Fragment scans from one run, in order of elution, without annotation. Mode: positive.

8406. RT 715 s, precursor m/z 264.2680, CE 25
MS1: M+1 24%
264.2678	100.00
82.0655	1.18

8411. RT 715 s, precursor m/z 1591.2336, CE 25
184.0729	100.00
185.0765	6.84
86.0968	5.65
1591.2395	4.64

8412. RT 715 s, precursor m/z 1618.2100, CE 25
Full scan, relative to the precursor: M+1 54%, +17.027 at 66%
184.0728	100.00
185.0764	7.24
86.0968	7.18
814.6326	7.13
146.9815	4.20

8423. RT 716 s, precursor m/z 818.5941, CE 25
184.0728	100.00
633.5799	39.60
185.0764	25.66
186.0773	24.12
759.5277	22.40
146.9815	11.62
86.0968	9.20
635.5352	7.48
187.0807	4.92

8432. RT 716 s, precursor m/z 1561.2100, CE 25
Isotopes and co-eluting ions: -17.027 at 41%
184.0728	100.00
185.0764	6.70
815.6367	5.38
814.6335	4.55
86.0968	4.31

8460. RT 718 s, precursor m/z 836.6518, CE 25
653.5462	100.00
184.0729	86.28
146.9814	77.25
777.5380	68.95
86.0968	28.10
631.5645	27.25

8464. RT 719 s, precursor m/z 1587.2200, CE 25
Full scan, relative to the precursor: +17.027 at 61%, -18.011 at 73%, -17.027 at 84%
184.0728	100.00
185.0764	6.45
841.6502	6.04
840.6467	5.66
86.0967	4.34

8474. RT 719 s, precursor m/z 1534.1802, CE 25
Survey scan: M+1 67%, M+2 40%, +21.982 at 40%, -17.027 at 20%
184.0728	100.00
788.6150	17.15

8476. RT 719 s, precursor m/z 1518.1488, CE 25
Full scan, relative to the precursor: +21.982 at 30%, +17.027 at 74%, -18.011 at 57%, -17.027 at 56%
631.5643	100.00
605.5488	90.53
1226.8284	40.58
184.0730	27.49
1225.8246	6.68
265.2521	4.06

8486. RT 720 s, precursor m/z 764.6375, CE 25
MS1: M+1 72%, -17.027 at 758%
264.2679	100.00
184.0729	56.69
236.2367	42.50
764.6425	24.79
185.0764	16.17
584.5751	13.85
186.0775	9.74
282.2785	8.48
252.2680	8.35
602.5854	8.04

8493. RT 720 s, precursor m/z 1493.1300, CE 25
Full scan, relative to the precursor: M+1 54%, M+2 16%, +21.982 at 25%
605.5485	100.00
606.5520	87.70

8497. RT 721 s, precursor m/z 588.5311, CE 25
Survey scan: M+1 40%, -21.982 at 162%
588.5309	100.00
81.0700	0.53

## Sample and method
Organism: Homo sapiens
Mass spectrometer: ABI Sciex 6600 TripleTOF
Study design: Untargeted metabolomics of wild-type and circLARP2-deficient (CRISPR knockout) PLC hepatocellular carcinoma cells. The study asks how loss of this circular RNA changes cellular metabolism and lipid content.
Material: Cultured cells
Genotype: circLARP2 knockout
Strain: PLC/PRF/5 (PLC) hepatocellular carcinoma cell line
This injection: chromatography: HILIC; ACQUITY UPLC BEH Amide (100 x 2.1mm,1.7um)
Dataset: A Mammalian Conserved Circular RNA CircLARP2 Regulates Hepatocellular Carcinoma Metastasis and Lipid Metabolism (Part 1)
